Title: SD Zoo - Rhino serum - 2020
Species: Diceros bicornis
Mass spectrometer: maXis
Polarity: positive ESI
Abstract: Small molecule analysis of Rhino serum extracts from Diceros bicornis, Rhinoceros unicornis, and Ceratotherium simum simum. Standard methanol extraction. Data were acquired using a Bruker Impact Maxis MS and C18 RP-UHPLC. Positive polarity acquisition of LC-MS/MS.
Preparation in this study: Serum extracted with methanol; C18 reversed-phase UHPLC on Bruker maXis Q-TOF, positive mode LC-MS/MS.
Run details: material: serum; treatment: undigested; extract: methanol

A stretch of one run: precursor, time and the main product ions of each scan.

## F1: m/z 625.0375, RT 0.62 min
331.9547   1; 393.9719   2; 413.9787   2; 415.9733   2; 455.9888   2; 475.9953   2; 477.9907   5; 540.0066   12; 541.0101   2; 558.0185   4; 622.0294   100; 623.0321   18

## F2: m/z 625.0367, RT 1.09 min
331.9552   2; 393.9702   2; 413.9767   2; 415.9753   2; 455.9865   2; 475.9945   3; 477.9901   5; 540.0059   12; 541.0090   2; 558.0179   4; 622.0289   100; 623.0324   18

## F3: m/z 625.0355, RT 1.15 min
331.9540   2; 351.9616   1; 393.9712   3; 413.9767   2; 415.9734   2; 455.9880   2; 475.9937   3; 477.9899   5; 540.0062   13; 541.0082   2; 558.0170   4; 622.0287   100; 623.0321   18

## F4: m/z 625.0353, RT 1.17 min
289.9435   1; 331.9542   1; 351.9611   1; 393.9719   3; 413.9772   2; 415.9746   1; 455.9888   2; 475.9954   2; 477.9908   5; 540.0062   12; 541.0089   2; 558.0166   4; 622.0292   100; 623.0319   18

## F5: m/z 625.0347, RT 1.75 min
331.9540   1; 393.9712   3; 413.9774   2; 415.9716   2; 455.9896   2; 475.9939   3; 477.9889   5; 540.0060   11; 541.0084   2; 558.0154   4; 622.0286   100; 623.0318   18

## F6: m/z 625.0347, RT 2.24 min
331.9537   1; 393.9719   3; 413.9780   2; 415.9732   2; 455.9887   2; 475.9937   3; 477.9893   4; 540.0062   12; 541.0086   2; 558.0175   4; 622.0285   100; 623.0319   18

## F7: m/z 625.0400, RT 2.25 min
289.9445   1; 331.9553   2; 351.9617   1; 393.9706   3; 413.9789   2; 415.9735   2; 455.9882   2; 457.9840   1; 475.9946   3; 477.9902   6; 540.0070   14; 541.0102   2; 558.0168   4; 622.0289   100; 623.0317   19

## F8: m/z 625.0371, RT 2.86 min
289.9449   1; 331.9546   1; 351.9603   1; 393.9714   2; 413.9769   1; 415.9720   2; 455.9885   3; 475.9938   2; 477.9898   5; 540.0056   12; 541.0097   2; 558.0184   4; 622.0285   100; 623.0321   18

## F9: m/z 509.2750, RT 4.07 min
132.9895   2; 235.1012   2; 509.2738   100

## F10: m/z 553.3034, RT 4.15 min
314.9818   3; 553.3009   100

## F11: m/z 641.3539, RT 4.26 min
123.0412   7; 602.0361   5; 641.3578   100

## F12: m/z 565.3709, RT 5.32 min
219.1016   5; 372.9746   5; 563.3793   43; 565.3716   100
